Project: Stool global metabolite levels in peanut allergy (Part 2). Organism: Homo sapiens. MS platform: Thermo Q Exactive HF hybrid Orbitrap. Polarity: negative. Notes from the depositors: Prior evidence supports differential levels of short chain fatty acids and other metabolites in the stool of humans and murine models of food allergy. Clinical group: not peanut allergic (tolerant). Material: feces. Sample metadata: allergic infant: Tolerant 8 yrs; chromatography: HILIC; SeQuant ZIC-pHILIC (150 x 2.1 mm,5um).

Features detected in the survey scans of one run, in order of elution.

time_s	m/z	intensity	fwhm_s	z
524	150.0415	4.7e4	4	-
524	388.0936	4.7e4	8	-
524	255.1092	4.4e4	16	-
525	210.0769	9.2e4	12	-
525	115.0757	9.2e4	25	-
525	135.0657	7.1e4	8	-
525	181.0361	5.5e4	14	-
525	203.0562	4.7e4	21	-
527	182.0456	2.2e5	16	-
527	157.0501	1.0e5	40	-
527	293.0517	4.6e4	13	-
527	154.0361	4.4e4	9	-
527	327.1066	4.3e4	9	-
529	132.0661	9.7e4	16	-
529	130.0614	6.5e4	14	-
530	91.0391	1.8e5	13	-
530	153.5404	1.0e5	15	-
530	116.0346	8.2e4	12	-
532	375.1196	7.0e4	20	1
532	130.1139	6.3e4	17	-
532	183.0410	6.0e4	9	-
532	171.0556	5.6e4	5	-
532	96.9688	5.1e4	19	-
533	90.9704	2.9e5	38	-
533	197.0122	1.7e5	16	-
533	206.0819	6.0e4	18	-
534	219.0983	1.5e5	39	-
534	133.0502	1.3e5	10	-
534	101.0236	1.2e5	19	-
534	150.0418	1.1e5	16	-
534	269.0782	8.2e4	19	-
534	279.0988	7.3e4	36	-
534	185.0814	5.7e4	33	-
534	267.0622	5.6e4	15	-
534	252.0876	5.2e4	23	-
536	162.0767	1.7e5	14	-
536	133.0499	1.1e5	13	-
536	115.0757	7.7e4	10	-
536	229.0718	5.0e4	19	-
536	134.0453	4.5e4	7	-
536	139.0507	4.3e4	17	-
537	204.0298	6.4e4	27	-
537	187.0355	5.8e4	17	-
537	243.1460	5.7e4	17	-
537	275.1250	5.1e4	23	-
539	201.0876	6.1e4	30	-
539	143.0581	5.4e4	12	-
539	227.0669	4.8e4	13	-
539	383.2080	4.6e4	25	-
539	134.0453	4.4e4	11	-
539	225.0765	4.4e4	23	-
540	213.0877	2.1e5	16	-
540	131.0707	2.0e5	31	-
540	223.0822	1.3e5	34	-
540	301.1044	9.6e4	21	-
540	182.0565	6.2e4	11	-
540	348.1200	5.5e4	20	-
540	257.0780	5.2e4	24	-
542	242.0668	2.2e5	16	-
542	157.0250	1.1e5	16	-
542	277.0565	9.2e4	20	-
542	174.0404	8.1e4	15	-
542	198.0880	6.2e4	20	-
542	273.1344	5.6e4	15	-
542	185.0454	5.1e4	23	-
543	237.0878	2.1e5	19	1
543	111.0191	1.7e5	39	-
543	181.0169	7.9e4	9	-
543	238.0721	7.4e4	14	-
543	131.0343	7.3e4	30	-
543	245.0671	7.1e4	27	-
543	179.0347	7.0e4	19	-
543	171.0229	4.6e4	15	-
545	191.0557	2.0e5	33	-
545	405.1197	6.0e4	17	-
545	132.0296	5.6e4	11	-
545	393.1308	5.3e4	14	-
545	360.1779	5.2e4	20	-
545	294.0845	4.8e4	19	-
545	127.0394	4.7e4	26	-
545	136.0398	4.5e4	17	-
546	175.0609	2.1e5	24	-
546	215.0921	1.7e5	33	-
546	283.0781	1.6e5	16	-
546	209.0664	1.4e5	28	-
546	293.1144	1.1e5	17	-
546	135.0445	7.9e4	30	-
546	347.0984	6.1e4	12	-
546	222.0980	6.0e4	21	-
546	216.0513	5.5e4	11	-
546	303.0660	5.3e4	10	-
546	76.9689	4.6e4	17	-
546	169.0865	4.5e4	7	-
546	395.2080	4.3e4	10	-
548	263.0773	3.0e5	31	-
548	131.0707	2.2e5	35	-
548	423.1148	1.0e5	15	-
548	282.0845	8.7e4	18	-
548	259.0726	8.2e4	15	-
548	125.0351	7.6e4	40	-
548	135.0657	6.5e4	36	-
548	267.1085	6.3e4	11	-
548	206.0669	6.0e4	16	-
548	185.0122	5.5e4	12	-
548	94.9627	4.5e4	93	-
548	190.0394	4.5e4	10	-
550	216.1433	2.7e5	16	-
550	117.0680	1.8e5	13	-
550	233.0666	1.7e5	61	-
550	115.7745	1.0e5	8	-
550	116.3679	9.7e4	12	-
550	129.0550	6.7e4	33	-
550	155.0456	6.3e4	16	-
550	123.9015	5.7e4	26	-
550	254.0785	4.4e4	19	-
551	166.0538	2.1e5	15	-
551	128.0346	1.4e5	10	-
551	107.5392	1.4e5	12	3
551	259.1186	1.4e5	15	-
551	119.0341	1.3e5	18	-
551	96.9688	8.3e4	26	-
551	355.1245	8.2e4	21	-
551	171.1384	7.7e4	18	-
551	258.1823	6.8e4	21	-
551	115.7750	6.7e4	12	-
551	116.0833	6.2e4	18	-
551	273.1093	6.0e4	34	-
551	105.0380	5.1e4	12	-
551	433.1830	5.1e4	9	-
551	165.0188	4.8e4	23	-
551	116.0558	4.7e4	15	-
551	92.0207	4.6e4	30	-
553	216.0299	1.7e5	13	-
553	172.0973	8.5e4	13	-
553	292.1042	6.2e4	29	-
553	117.0184	4.8e4	40	-
553	581.1843	4.5e4	12	-
553	142.0503	4.4e4	12	-
554	131.0455	2.0e5	13	-
554	219.0507	1.8e5	17	-
554	239.1147	1.3e5	14	-
554	228.0875	8.3e4	26	-
554	95.9792	6.5e4	29	-
554	236.0524	6.3e4	12	-
554	115.0393	6.1e4	28	-
554	255.0622	5.3e4	14	-
554	279.0831	5.3e4	13	-
554	230.1033	5.2e4	19	-
554	119.0164	5.0e4	62	-
554	204.0510	4.8e4	21	-
554	94.0288	4.5e4	16	-
556	132.0660	1.9e5	10	-
556	155.0400	1.5e5	16	-
556	265.0929	1.3e5	29	-
556	260.1334	1.1e5	27	-
556	507.1835	7.4e4	12	-
556	347.0984	6.0e4	10	-
556	134.9605	4.9e4	14	-
556	96.9764	4.4e4	7	-
556	146.0454	4.3e4	9	-
557	311.0888	3.1e5	14	1
557	88.0393	2.2e5	15	-
557	93.0337	1.4e5	19	-
557	145.0612	7.5e4	15	-
557	129.0606	7.3e4	16	-
557	230.0670	5.4e4	25	-
557	329.2195	5.2e4	7	-
557	373.1874	5.1e4	9	-
557	201.1238	4.5e4	16	-
557	385.1870	4.4e4	10	-
558	275.0774	3.0e5	21	-
558	340.1149	2.3e5	16	1
558	209.0564	1.9e5	13	-
558	246.0620	1.3e5	20	-
558	111.0442	9.0e4	20	-
558	131.0342	7.1e4	21	-
558	385.0925	6.8e4	18	-
558	292.0931	6.6e4	18	-
558	165.0664	6.4e4	19	-
558	247.0823	6.3e4	30	-
558	197.0452	6.0e4	11	-
560	272.0777	1.9e5	25	1
560	166.0538	1.7e5	15	-
560	271.0938	1.0e5	15	-
560	216.0334	8.9e4	19	-
560	325.1041	7.7e4	13	-
560	135.0446	7.1e4	17	-
560	123.9012	5.9e4	37	-
560	308.0890	5.9e4	14	-
560	151.0396	4.5e4	7	-
561	197.0564	3.3e5	15	1
561	159.1015	1.4e5	7	-
561	247.0460	1.3e5	17	-
561	180.0773	1.1e5	9	-
561	174.0404	7.0e4	22	-
561	192.0422	4.8e4	12	-
561	229.0828	4.5e4	20	-
563	114.0327	1.8e5	7	-
563	324.1300	1.6e5	17	-
563	114.0769	1.6e5	7	-
